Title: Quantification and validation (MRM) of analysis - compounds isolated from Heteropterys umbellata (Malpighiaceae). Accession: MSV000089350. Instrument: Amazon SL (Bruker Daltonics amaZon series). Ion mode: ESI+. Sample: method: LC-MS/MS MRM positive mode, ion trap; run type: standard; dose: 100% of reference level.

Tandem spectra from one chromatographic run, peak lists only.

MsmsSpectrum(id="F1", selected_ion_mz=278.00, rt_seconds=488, mz=[277.07, 277.26, 277.96, 278.20], I=[100, 11, 41, 4])

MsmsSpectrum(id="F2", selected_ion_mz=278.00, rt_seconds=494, mz=[276.03, 277.95], I=[11, 100])

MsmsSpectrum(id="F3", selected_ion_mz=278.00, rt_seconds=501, mz=[276.03, 277.96], I=[9, 100])

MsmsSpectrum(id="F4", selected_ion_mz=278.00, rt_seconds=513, mz=[276.69, 276.93, 277.97], I=[42, 9, 100])

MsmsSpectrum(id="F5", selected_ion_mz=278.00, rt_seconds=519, mz=[276.86, 277.62, 277.94], I=[100, 50, 57])

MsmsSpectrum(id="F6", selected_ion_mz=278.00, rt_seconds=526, mz=[276.87, 277.14, 277.91, 278.06], I=[53, 8, 100, 31])

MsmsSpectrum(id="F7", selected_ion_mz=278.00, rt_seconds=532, mz=[276.99, 277.37, 277.97, 278.10, 278.47], I=[32, 13, 100, 9, 12])

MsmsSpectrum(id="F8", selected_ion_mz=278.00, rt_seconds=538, mz=[273.87, 277.97], I=[6, 100])

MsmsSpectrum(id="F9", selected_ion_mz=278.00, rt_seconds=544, mz=[273.87, 277.90, 278.07], I=[10, 100, 20])

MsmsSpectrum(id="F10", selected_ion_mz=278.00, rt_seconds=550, mz=[277.09, 277.88, 278.07], I=[9, 100, 31])

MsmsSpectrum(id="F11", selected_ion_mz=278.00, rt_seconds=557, mz=[276.93, 277.93, 278.15, 278.46], I=[4, 100, 37, 9])

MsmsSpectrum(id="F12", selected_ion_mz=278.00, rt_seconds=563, mz=[276.00, 278.01, 278.16], I=[44, 100, 15])

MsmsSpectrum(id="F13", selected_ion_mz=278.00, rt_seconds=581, mz=[277.13, 278.00, 278.25], I=[60, 100, 16])

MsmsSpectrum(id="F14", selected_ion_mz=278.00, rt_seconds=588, mz=[276.11, 277.99], I=[3, 100])

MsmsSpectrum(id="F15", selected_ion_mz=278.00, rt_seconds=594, mz=[276.11, 277.97], I=[3, 100])

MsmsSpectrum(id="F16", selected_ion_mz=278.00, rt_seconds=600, mz=[275.96, 277.94], I=[45, 100])

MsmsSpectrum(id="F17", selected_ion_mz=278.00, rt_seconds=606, mz=[275.96, 278.05], I=[100, 38])

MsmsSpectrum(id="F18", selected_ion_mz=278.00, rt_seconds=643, mz=[275.96, 277.95, 278.16, 278.36], I=[26, 100, 12, 10])

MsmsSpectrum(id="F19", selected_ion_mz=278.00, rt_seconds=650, mz=[276.90, 277.15, 278.01, 278.13, 278.36], I=[31, 19, 100, 23, 14])

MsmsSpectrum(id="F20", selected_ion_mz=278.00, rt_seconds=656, mz=[276.08, 278.04, 278.14], I=[13, 100, 15])

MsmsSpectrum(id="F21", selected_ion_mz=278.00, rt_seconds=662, mz=[273.76, 276.10, 277.94, 278.19], I=[2, 21, 100, 6])

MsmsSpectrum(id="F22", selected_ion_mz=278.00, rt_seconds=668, mz=[273.76, 275.98, 276.14, 277.93, 278.13], I=[1, 13, 3, 100, 4])

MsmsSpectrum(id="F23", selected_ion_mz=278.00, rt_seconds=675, mz=[274.34, 275.96, 277.96, 278.08], I=[14, 12, 100, 12])

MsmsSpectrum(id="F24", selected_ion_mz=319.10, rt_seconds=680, mz=[319.06, 319.21, 319.38], I=[100, 11, 2])

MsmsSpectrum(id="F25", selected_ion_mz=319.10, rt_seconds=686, mz=[316.90, 319.08], I=[24, 100])

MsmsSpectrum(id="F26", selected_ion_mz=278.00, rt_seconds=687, mz=[277.15, 277.97], I=[100, 76])

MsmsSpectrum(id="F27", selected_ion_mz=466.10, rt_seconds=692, mz=[465.06, 466.02, 466.36], I=[17, 73, 100])

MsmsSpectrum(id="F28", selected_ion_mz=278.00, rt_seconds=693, mz=[276.80, 277.12, 277.43, 277.94, 278.10], I=[38, 45, 76, 100, 10])

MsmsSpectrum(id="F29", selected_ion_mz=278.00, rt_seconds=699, mz=[276.06, 278.10], I=[22, 100])

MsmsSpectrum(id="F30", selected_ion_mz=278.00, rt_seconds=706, mz=[276.04, 277.66, 278.10], I=[21, 20, 100])

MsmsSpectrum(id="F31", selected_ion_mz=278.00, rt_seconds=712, mz=[275.94, 277.67, 277.96, 278.20], I=[4, 15, 100, 8])

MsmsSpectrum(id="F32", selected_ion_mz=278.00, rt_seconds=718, mz=[276.05, 277.96], I=[17, 100])

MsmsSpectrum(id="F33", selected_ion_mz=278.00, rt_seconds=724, mz=[276.05, 277.86, 277.97], I=[46, 100, 34])

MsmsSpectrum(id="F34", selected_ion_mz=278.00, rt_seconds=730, mz=[275.18, 275.83, 277.81], I=[85, 24, 100])

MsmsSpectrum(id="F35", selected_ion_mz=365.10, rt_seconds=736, mz=[363.10], I=[100])

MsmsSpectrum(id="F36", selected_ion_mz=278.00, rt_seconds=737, mz=[275.18, 275.83, 276.09, 277.76, 277.99, 278.19], I=[41, 11, 52, 57, 100, 27])

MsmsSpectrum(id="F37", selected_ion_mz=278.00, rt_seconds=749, mz=[275.75, 276.21, 278.03, 278.18], I=[6, 12, 100, 4])

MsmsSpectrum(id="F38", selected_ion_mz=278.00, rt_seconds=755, mz=[276.21, 278.01], I=[22, 100])

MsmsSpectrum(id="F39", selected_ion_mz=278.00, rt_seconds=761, mz=[277.21, 277.31, 278.04], I=[32, 7, 100])

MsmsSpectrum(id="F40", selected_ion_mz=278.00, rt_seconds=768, mz=[276.03, 277.98, 278.11], I=[18, 100, 22])
